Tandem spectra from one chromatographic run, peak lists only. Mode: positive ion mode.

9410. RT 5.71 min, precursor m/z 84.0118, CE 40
53.0027;4,
56.0500;3,
56.0582;4,
63.0230;43,
72.0283;100,
81.0335;3,
84.0117;10

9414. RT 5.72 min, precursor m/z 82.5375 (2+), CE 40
55.0547;12,
62.0243;63,
62.5249;12,
63.0229;8,
71.0295;100,
71.5301;19,
72.0282;15,
80.0348;3,
100.0245;12

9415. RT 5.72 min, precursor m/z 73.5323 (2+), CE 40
55.0548;4,
62.0243;47,
62.5249;6,
63.0229;5,
71.0296;100,
71.5302;17,
72.0282;14,
82.0141;21,
91.0576;3,
100.0246;16

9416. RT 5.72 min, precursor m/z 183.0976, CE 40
56.9426;9,
58.9984;27,
77.0387;7,
82.0142;46,
97.9689;10,
99.0292;18,
100.0244;55,
101.0252;8,
101.9770;14,
105.0336;100,
113.9637;43,
117.0396;37,
118.0353;11,
118.9920;8,
119.0553;20,
119.9876;26,
135.0503;7,
137.9995;7,
140.0554;20,
141.9585;14,
142.0703;7,
162.9939;7

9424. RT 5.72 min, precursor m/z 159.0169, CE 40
58.9539;46,
58.9983;29,
76.9643;69,
77.0086;6,
82.0141;20,
94.9746;13,
99.0294;22,
99.9801;50,
100.0239;21,
113.9642;4,
117.0396;63,
117.9905;100,
118.0410;11,
118.9920;8,
119.0371;5,
119.0557;16,
135.0502;12,
136.0006;31,
137.0220;4,
137.0652;6,
140.0554;7,
155.0320;6

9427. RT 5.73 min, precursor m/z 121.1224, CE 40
52.0484;52,
65.0388;81,
89.0877;57,
91.0547;100,
93.0702;100,
104.0581;81,
107.0741;85

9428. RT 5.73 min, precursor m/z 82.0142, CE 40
55.0548;9,
62.0243;60,
71.0295;100,
82.0141;16

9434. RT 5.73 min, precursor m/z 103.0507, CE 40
60.0813;5,
61.0846;3,
62.0243;38,
71.0295;100,
80.0348;7,
82.0141;32,
83.0152;5,
100.0245;36,
101.0252;4,
103.0544;5

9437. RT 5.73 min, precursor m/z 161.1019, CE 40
58.9983;63,
59.9991;14,
60.9511;44,
60.9958;11,
77.0089;12,
77.9651;18,
78.9615;69,
96.9723;12,
99.0289;16,
101.0263;13,
101.9772;49,
110.0089;10,
117.0396;37,
118.9918;16,
119.0368;16,
119.0556;12,
119.9877;100,
128.0190;24,
133.0347;14,
133.0647;26,
137.9980;34,
157.0706;12

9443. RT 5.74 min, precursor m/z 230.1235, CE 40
68.9827;52,
82.0142;7,
86.9930;100,
87.9937;9,
100.0243;6,
105.0035;48,
106.0041;7,
110.0084;19,
128.0190;45,
129.0201;8,
129.0397;11,
146.0328;6,
147.0505;87,
148.0508;13,
165.0596;13,
170.0664;16,
184.9532;8,
190.9868;8,
216.8168;7

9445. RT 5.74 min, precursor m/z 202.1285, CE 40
58.9983;16,
60.9508;7,
78.9618;17,
82.0144;9,
99.0296;11,
100.0241;10,
101.9772;18,
117.0395;20,
117.9902;7,
118.0650;11,
118.9917;12,
119.0550;14,
119.0728;10,
119.9876;34,
137.9986;10,
139.0177;8,
156.0385;100,
157.0394;6,
157.0706;8,
162.0336;7,
191.9884;11,
192.9865;9

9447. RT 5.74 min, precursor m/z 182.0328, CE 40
56.9429;13,
58.9538;22,
58.9983;31,
72.9379;9,
82.0141;47,
97.9688;15,
99.0290;15,
99.9801;49,
100.0243;54,
105.0336;100,
113.9636;49,
117.0396;29,
117.9905;94,
118.0336;10,
118.9923;11,
119.0549;19,
136.0009;28,
140.0554;21,
141.0061;10,
141.9581;14,
142.0700;10,
162.9932;11

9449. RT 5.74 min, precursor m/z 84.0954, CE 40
53.0028;5,
56.0500;4,
56.0582;4,
63.0230;48,
72.0282;100,
81.0336;5

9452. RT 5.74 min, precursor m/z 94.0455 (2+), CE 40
62.0243;57,
62.5249;10,
63.0229;7,
71.0295;100,
71.5302;19,
72.0282;15,
82.0142;10,
100.0245;8

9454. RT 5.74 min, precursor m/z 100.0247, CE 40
55.0546;7,
58.9539;100,
59.9547;12,
82.0143;23,
100.0245;31

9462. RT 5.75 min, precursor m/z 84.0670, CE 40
53.0028;6,
56.0499;4,
56.0581;6,
63.0230;35,
72.0283;100,
81.0333;4

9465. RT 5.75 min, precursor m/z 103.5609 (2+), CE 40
61.0847;3,
62.0243;29,
62.5250;6,
63.0231;4,
71.0295;100,
71.5302;19,
72.0281;13,
80.0355;8,
80.5356;4,
82.0142;23,
82.5376;5,
100.0245;37,
101.0262;6,
102.0219;3,
118.0349;4

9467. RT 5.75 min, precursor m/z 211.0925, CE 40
58.0421;4,
68.9827;43,
73.0290;13,
82.0141;19,
86.9930;63,
87.9940;6,
100.0251;8,
105.0033;41,
106.0043;5,
110.0087;40,
111.0101;5,
128.0192;100,
129.0203;10,
129.0404;9,
146.0306;8,
147.0500;52,
148.0519;8,
164.9471;5,
165.0598;9,
170.0664;13,
182.9586;5,
192.9424;5

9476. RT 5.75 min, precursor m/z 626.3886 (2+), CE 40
87.0449;27,
89.0601;100,
102.0678;23,
117.0910;9,
122.0574;12,
124.0805;18,
125.7340;7,
131.0667;6,
133.0859;71,
144.0710;12,
146.0935;11,
147.0500;10,
155.1031;6,
166.0851;12,
168.1067;7,
173.0661;7,
177.1122;37,
188.0981;6,
191.0759;6,
199.1257;9,
217.0922;7,
221.1388;15

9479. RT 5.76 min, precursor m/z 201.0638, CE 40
58.9539;34,
58.9982;16,
76.9642;60,
94.9745;12,
99.0296;10,
99.9801;56,
100.0235;10,
117.0396;20,
117.9904;100,
118.0648;10,
118.9915;14,
119.0535;11,
136.0005;32,
137.0216;20,
141.0058;10,
155.0430;21,
156.0384;86,
160.0380;13,
162.9933;12,
172.9777;10,
178.0488;14,
190.9878;32

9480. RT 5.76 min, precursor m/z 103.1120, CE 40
62.0244;36,
71.0295;100,
80.0348;8,
82.0141;25,
100.0244;32,
101.0264;4

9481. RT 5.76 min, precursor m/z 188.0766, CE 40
68.9826;53,
82.0141;4,
86.9930;100,
100.0246;4,
105.0034;75,
110.0087;6,
118.0647;4,
122.0573;4,
123.0140;5,
128.0192;14,
129.0400;5,
144.0695;5,
146.0304;7,
146.0601;9,
147.0500;44,
165.0623;6,
166.0835;4

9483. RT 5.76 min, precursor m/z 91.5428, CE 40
62.0248;30,
65.0392;47,
71.0298;45,
73.0472;100,
80.0722;20,
82.0143;80,
82.0543;21

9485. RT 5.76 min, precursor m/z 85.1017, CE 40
69.0338;100,
69.0701;93

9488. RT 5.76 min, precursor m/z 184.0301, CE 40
59.9990;11,
60.9511;21,
83.0153;15,
84.0114;11,
99.0294;21,
100.0261;10,
101.0098;10,
101.0257;27,
101.9774;48,
102.0217;16,
105.0330;10,
106.0365;18,
117.0395;49,
118.0406;14,
119.0188;15,
119.0368;14,
119.9875;100,
137.9980;31,
143.0030;12,
144.0699;10,
145.0332;23,
157.0703;12

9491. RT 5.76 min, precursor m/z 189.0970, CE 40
68.9826;50,
69.9833;6,
73.0287;3,
86.9930;100,
87.9939;13,
105.0034;91,
106.0043;11,
123.0136;6,
129.0406;4,
147.0500;39,
148.0515;6,
165.0613;6

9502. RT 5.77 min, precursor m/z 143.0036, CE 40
58.9984;11,
59.9992;17,
60.9510;74,
60.9958;20,
61.9516;7,
82.0140;7,
83.0149;11,
84.0121;9,
85.0140;16,
98.0596;6,
101.0256;17,
101.9771;47,
102.0218;16,
102.9790;7,
103.0239;18,
118.0408;16,
119.0374;16,
119.9876;100,
120.9888;12,
122.0567;42,
131.0628;57,
137.9977;39

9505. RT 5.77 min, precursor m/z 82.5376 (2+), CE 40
55.0548;17,
62.0243;56,
62.5250;9,
63.0229;7,
71.0295;100,
71.5302;18,
72.0282;14,
100.0245;12

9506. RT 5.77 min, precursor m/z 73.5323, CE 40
55.0548;6,
62.0242;35,
62.5249;5,
63.0230;4,
71.0295;100,
71.5300;15,
72.0280;11

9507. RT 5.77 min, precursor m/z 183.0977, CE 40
56.9426;15,
58.9982;44,
72.9373;10,
82.0141;64,
97.9685;14,
99.0291;24,
100.0244;75,
101.0256;13,
101.9772;26,
105.0336;100,
113.9637;60,
117.0396;55,
118.0361;12,
118.9918;15,
119.0560;28,
119.9878;47,
137.0663;14,
137.9975;15,
140.0555;26,
141.9584;18,
142.0714;13,
162.9937;11

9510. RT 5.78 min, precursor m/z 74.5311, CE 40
56.0498;10,
62.0247;5,
62.5249;29,
63.0229;31,
71.0297;18,
71.5302;93,
72.0282;100

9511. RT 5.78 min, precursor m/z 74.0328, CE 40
62.0243;40,
62.5251;6,
63.0232;5,
71.0296;100,
71.5304;15,
72.0284;18

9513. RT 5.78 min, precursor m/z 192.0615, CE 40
68.9826;23,
70.9800;4,
82.0142;27,
83.0149;3,
86.9926;13,
88.9905;10,
100.0244;16,
105.0025;6,
107.0012;6,
110.0090;40,
111.0100;8,
128.0191;100,
129.0203;13,
129.0393;5,
146.0295;5,
147.0509;7,
150.0539;3,
151.0351;6,
170.0661;8,
181.9590;5,
182.9583;8

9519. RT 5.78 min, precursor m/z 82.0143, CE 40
55.0548;11,
62.0243;52,
71.0295;100,
80.0347;3,
82.0141;14

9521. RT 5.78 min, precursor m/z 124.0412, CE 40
82.0140;13,
83.0149;60,
84.0117;59,
96.0438;10,
100.0246;17,
101.0256;92,
102.0218;100,
105.0676;5,
106.0731;12,
107.0793;13,
112.8802;5,
117.0930;5,
119.0352;13,
120.0324;13,
124.0391;28

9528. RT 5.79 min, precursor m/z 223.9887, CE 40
68.9823;5,
93.0702;8,
98.9779;12,
116.9885;13,
126.9724;7,
128.0188;7,
134.9986;9,
144.9834;10,
154.9679;4,
162.9935;13,
163.9942;4,
165.0542;6,
172.0819;5,
172.9777;15,
190.9886;32,
191.9889;6,
200.0750;10,
200.9227;15,
200.9722;34,
201.9746;8,
218.9830;100,
219.9831;21

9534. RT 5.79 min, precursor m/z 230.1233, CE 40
68.9825;58,
82.0140;10,
86.9930;100,
87.9936;13,
100.0253;7,
105.0033;60,
106.0044;8,
110.0089;25,
128.0190;54,
129.0199;8,
129.0404;13,
147.0499;98,
147.0912;7,
148.0516;16,
164.9919;11,
165.0620;8,
170.0666;19,
181.0319;8,
183.9580;7,
184.9519;9,
190.9887;11,
213.8410;12

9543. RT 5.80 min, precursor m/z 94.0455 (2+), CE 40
62.0243;63,
62.5249;11,
63.0229;9,
71.0295;100,
71.5301;19,
72.0281;14,
82.0140;11,
82.5373;3,
100.0244;9

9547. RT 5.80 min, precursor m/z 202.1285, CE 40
58.9983;19,
60.9512;10,
77.9648;7,
78.9615;22,
82.0141;9,
99.0293;13,
100.0235;9,
100.9818;7,
101.9773;22,
117.0397;22,
117.9898;9,
118.0648;10,
118.9911;15,
119.0554;16,
119.0727;8,
119.9876;43,
137.9982;13,
139.0192;8,
140.0556;8,
156.0383;100,
157.0688;11,
191.9900;7

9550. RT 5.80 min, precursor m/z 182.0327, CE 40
56.9428;11,
58.9539;25,
58.9983;27,
82.0141;48,
97.9686;10,
99.0289;16,
99.9801;56,
100.0244;57,
100.9812;8,
105.0336;77,
113.9636;43,
117.0395;39,
117.9905;100,
118.0337;11,
118.9918;11,
119.0552;21,
136.0005;27,
140.0556;17,
141.0061;13,
141.9584;12,
142.0715;9,
162.9940;9

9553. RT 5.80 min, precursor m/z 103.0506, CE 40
60.0811;4,
61.0843;3,
62.0243;33,
71.0295;100,
80.0347;7,
82.0141;30,
83.0147;4,
100.0244;34,
101.0250;4,
103.0539;3

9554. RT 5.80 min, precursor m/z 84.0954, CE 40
53.0029;5,
56.0500;5,
56.0581;3,
63.0229;39,
72.0282;100,
81.0334;4

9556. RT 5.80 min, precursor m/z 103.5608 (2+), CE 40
60.0812;4,
61.0844;4,
62.0242;32,
62.5246;4,
63.0233;5,
71.0294;100,
71.5301;20,
72.0281;14,
80.0349;7,
82.0140;26,
82.5377;7,
83.0148;3,
100.0245;36,
101.0257;6,
102.0219;5,
118.0350;5

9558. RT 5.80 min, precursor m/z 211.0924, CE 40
59.0496;4,
68.9826;50,
69.9835;7,
82.0139;19,
86.9930;68,
87.9941;8,
100.0244;11,
105.0034;42,
110.0089;41,
111.0111;6,
128.0192;100,
129.0201;12,
129.0405;9,
146.0299;7,
147.0501;56,
148.0514;7,
151.0343;5,
164.9913;5,
165.0612;10,
170.0667;10,
182.9586;6,
192.9418;4

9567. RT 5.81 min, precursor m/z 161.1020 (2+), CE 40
58.9983;54,
59.9990;13,
60.9511;31,
77.0088;13,
77.9650;19,
78.9614;80,
96.9718;15,
99.0291;14,
101.0256;11,
101.9772;52,
110.0088;15,
117.0396;33,
118.0409;10,
118.9924;16,
119.0371;16,
119.0558;21,
119.9876;100,
128.0190;29,
133.0342;12,
133.0653;20,
137.9983;32,
157.0712;12

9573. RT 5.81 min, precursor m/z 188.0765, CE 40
68.9826;51,
82.0141;3,
86.9930;100,
88.0216;4,
100.0246;4,
105.0034;73,
110.0087;4,
118.0647;3,
123.0143;5,
128.0190;11,
129.0403;5,
146.0310;6,
146.0604;9,
147.0501;39,
165.0624;6

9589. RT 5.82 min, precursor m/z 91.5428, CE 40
65.0392;73,
71.0298;79,
73.0475;100,
82.0134;100

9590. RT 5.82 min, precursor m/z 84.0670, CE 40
53.0027;5,
55.0546;3,
56.0500;4,
56.0580;4,
63.0230;45,
72.0282;100,
81.0331;5

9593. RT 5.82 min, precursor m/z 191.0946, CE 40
68.9826;31,
69.9841;4,
70.9800;49,
82.0140;20,
86.9931;20,
88.9904;84,
100.0242;14,
105.0036;8,
106.0043;4,
107.0008;66,
110.0088;42,
125.0129;4,
128.0191;100,
128.0402;5,
131.0373;4,
146.0301;6,
149.0229;25,
149.0485;29,
149.0755;9,
162.9502;4,
167.0579;5,
180.9604;12

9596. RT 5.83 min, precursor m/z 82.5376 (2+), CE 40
55.0547;19,
62.0243;54,
62.5249;9,
63.0229;6,
71.0295;100,
71.5301;19,
72.0282;13,
80.0348;3,
100.0245;12

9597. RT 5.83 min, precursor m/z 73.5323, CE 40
55.0549;5,
62.0243;39,
62.5249;6,
63.0230;5,
71.0295;100,
71.5302;17,
72.0283;11

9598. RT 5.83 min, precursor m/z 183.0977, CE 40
56.9428;15,
58.9984;45,
60.9512;11,
82.0141;69,
97.9689;13,
99.0292;30,
100.0244;90,
101.0258;12,
101.9772;28,
105.0336;100,
113.9637;57,
117.0397;64,
118.0355;17,
118.9913;16,
119.0551;31,
119.9878;48,
137.0656;14,
137.9979;16,
140.0555;28,
141.9579;16,
142.0715;15,
162.9945;11

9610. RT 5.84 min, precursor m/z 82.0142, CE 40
55.0548;14,
62.0243;51,
71.0295;100,
80.0348;3,
82.0141;13

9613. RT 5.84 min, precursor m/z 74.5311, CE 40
50.8111;5,
56.0500;15,
57.0340;7,
58.0297;8,
62.5247;39,
63.0232;34,
71.0295;12,
71.5303;100,
72.0284;87

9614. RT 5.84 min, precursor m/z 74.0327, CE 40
62.0243;38,
62.5251;7,
63.0231;7,
71.0296;100,
71.5302;20,
72.0283;17

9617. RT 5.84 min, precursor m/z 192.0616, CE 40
68.9825;27,
69.9827;3,
70.9800;4,
82.0140;26,
86.9928;13,
88.9910;5,
100.0244;14,
105.0032;4,
107.0007;4,
110.0088;39,
111.0101;5,
128.0192;100,
129.0209;15,
146.0296;7,
147.0503;5,
151.0346;5,
170.0661;7,
182.9564;5

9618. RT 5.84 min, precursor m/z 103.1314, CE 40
60.0813;5,
61.0846;4,
62.0243;38,
71.0295;100,
80.0348;8,
82.0141;34,
100.0244;35,
101.0252;5,
103.1313;14

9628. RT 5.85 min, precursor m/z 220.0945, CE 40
58.9539;23,
73.0294;8,
76.9642;100,
77.9645;10,
89.0596;10,
94.9747;12,
99.9799;27,
117.9905;56,
118.9902;7,
136.0009;19,
137.0007;7,
137.0212;43,
138.0222;6,
155.0319;47,
160.0365;23,
178.0466;21,
191.9893;6,
192.9869;8,
197.0772;6,
201.9743;12,
202.9711;10,
205.1593;9

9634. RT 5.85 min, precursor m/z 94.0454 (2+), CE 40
62.0242;64,
62.5249;12,
63.0229;8,
71.0295;100,
71.5301;19,
72.0281;14,
82.0141;11,
100.0244;9

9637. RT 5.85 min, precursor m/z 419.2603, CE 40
419.2603;100

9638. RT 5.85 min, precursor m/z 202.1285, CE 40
58.9983;20,
60.9511;10,
77.9651;8,
78.9614;18,
82.0141;9,
99.0292;14,
100.0242;14,
100.9812;6,
101.9770;18,
117.0396;23,
117.9906;7,
118.0652;10,
118.9917;15,
119.0553;17,
119.0731;10,
119.9876;36,
137.0656;7,
137.9982;13,
139.0181;7,
140.0558;9,
156.0383;100,
157.0679;10

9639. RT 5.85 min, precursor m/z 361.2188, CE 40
361.2184;100,
361.4291;1

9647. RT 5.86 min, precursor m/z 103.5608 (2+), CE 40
60.0811;9,
61.0848;7,
62.0243;34,
62.5252;5,
63.0235;4,
71.0295;100,
71.5303;19,
72.0282;16,
73.5327;3,
80.0350;9,
80.5357;4,
82.0141;25,
82.5376;4,
83.0154;5,
100.0244;37,
101.0253;6,
102.0227;5,
118.0353;5

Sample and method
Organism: Homo sapiens
Mass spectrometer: Thermo Q Exactive HF-X Orbitrap
Strain: SNU-668 Erastin-resistant
Material: gastric cancer cells
Genotype: non-targeting control shRNA
Method: positive ion mode
Sample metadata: chromatography: Reversed phase; ACQUITY UPLC HSS T3 (100 x 2.1 mm, 1.8 µm); treatment: Control
Project: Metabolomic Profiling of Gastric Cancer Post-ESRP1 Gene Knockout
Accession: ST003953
